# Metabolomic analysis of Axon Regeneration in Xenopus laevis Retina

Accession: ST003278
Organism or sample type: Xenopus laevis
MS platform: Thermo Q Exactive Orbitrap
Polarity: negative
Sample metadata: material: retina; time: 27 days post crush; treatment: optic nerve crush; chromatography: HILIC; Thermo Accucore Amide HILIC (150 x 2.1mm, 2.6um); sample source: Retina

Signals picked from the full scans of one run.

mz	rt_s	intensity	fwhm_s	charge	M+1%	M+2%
105.959	210	9.8e3	5	-	-	-
248.960	211	3.0e4	7	-	-	-
452.923	211	4.2e3	10	-	-	-
82.971	213	5.1e4	21	-	-	-
107.993	213	1.8e4	8	-	-	-
177.865	213	1.7e4	27	-	-	-
167.836	213	1.4e4	18	-	-	-
105.018	213	1.4e4	5	-	-	-
150.941	213	6.1e3	8	-	-	-
131.989	213	5.0e3	32	-	-	-
213.982	213	4.5e3	18	-	-	-
108.934	213	4.3e3	14	-	-	-
141.894	213	2.8e3	26	-	-	-
180.972	214	5.1e4	7	-	-	-
186.103	214	4.2e4	7	-	-	-
441.681	214	4.2e4	4	-	-	-
161.841	214	3.9e4	4	-	-	-
189.931	214	3.8e4	4	-	-	-
172.867	214	3.8e4	4	-	-	-
191.854	214	3.5e4	4	-	-	-
159.869	214	3.4e4	15	-	-	-
439.684	214	3.3e4	6	-	-	-
135.970	214	2.9e4	7	-	-	-
259.816	214	2.9e4	4	-	-	-
209.833	214	2.8e4	34	-	-	-
142.896	214	2.6e4	23	-	-	-
178.815	214	2.6e4	7	-	-	-
443.678	214	2.5e4	4	-	-	-
186.001	214	2.4e4	7	-	-	-
139.001	214	2.2e4	19	-	-	-
179.902	214	2.2e4	4	-	-	-
173.084	214	2.1e4	24	-	-	-
146.938	214	2.1e4	4	-	-	-
214.880	214	2.0e4	4	-	-	-
182.896	214	2.0e4	4	-	-	-
176.817	214	2.0e4	12	-	-	-
102.956	214	2.0e4	4	-	-	-
185.865	214	1.8e4	4	-	-	-
159.844	214	1.8e4	6	-	-	-
235.926	214	1.8e4	4	-	-	-
437.687	214	1.7e4	4	-	-	-
309.958	214	1.7e4	4	-	-	-
231.931	214	1.6e4	4	-	-	-
467.715	214	1.6e4	4	-	-	-
221.852	214	1.5e4	4	-	-	-
172.083	214	1.3e4	18	-	-	-
172.091	214	1.2e4	12	-	-	-
129.975	214	1.2e4	7	-	-	-
192.928	214	1.2e4	4	-	-	-
239.760	214	1.2e4	7	-	-	-
126.880	214	1.1e4	4	-	-	-
171.870	214	1.1e4	4	-	-	-
119.946	214	1.1e4	5	-	-	-
243.755	214	1.0e4	7	-	-	-
471.710	214	9.9e3	12	-	-	-
204.944	214	9.7e3	5	-	-	-
199.799	214	9.4e3	9	-	-	-
208.826	214	9.3e3	4	-	-	-
226.801	214	9.3e3	4	-	-	-
141.867	214	9.2e3	7	-	-	-
300.097	214	9.1e3	18	-	-	-
179.841	214	9.0e3	4	-	-	-
445.675	214	8.9e3	5	-	-	-
249.099	214	8.8e3	5	-	-	-
140.912	214	8.6e3	5	-	-	-
181.899	214	8.6e3	5	-	-	-
159.878	214	8.2e3	6	-	-	-
465.719	214	7.6e3	5	-	-	-
257.047	214	7.1e3	10	-	-	-
117.018	214	7.0e3	5	-	-	-
210.823	214	6.9e3	5	-	-	-
182.022	214	6.8e3	6	-	-	-
249.942	214	6.4e3	12	-	-	-
236.080	214	6.3e3	8	-	-	-
264.935	214	6.3e3	19	-	-	-
196.946	214	6.2e3	18	-	-	-
104.953	214	6.2e3	8	-	-	-
222.830	214	6.2e3	10	-	-	-
265.851	214	6.1e3	7	-	-	-
263.115	214	6.1e3	25	-	-	-
253.827	214	6.0e3	23	-	-	-
238.932	214	5.9e3	7	-	-	-
145.941	214	5.9e3	7	-	-	-
256.822	214	5.6e3	5	-	-	-
258.819	214	5.5e3	6	-	-	-
92.927	214	5.4e3	5	-	-	-
142.909	214	5.2e3	15	-	-	-
245.947	214	5.2e3	10	-	-	-
194.924	214	5.1e3	6	-	-	-
174.864	214	5.1e3	6	-	-	-
267.848	214	5.1e3	10	-	-	-
308.964	214	4.8e3	10	-	-	-
258.056	214	4.8e3	7	-	-	-
473.707	214	4.7e3	20	-	-	-
216.877	214	4.7e3	8	-	-	-
204.791	214	4.2e3	8	-	-	-
120.927	214	4.1e3	8	-	-	-
272.062	214	3.9e3	27	-	-	-
217.865	214	3.9e3	15	-	-	-
219.845	214	3.9e3	10	-	-	-
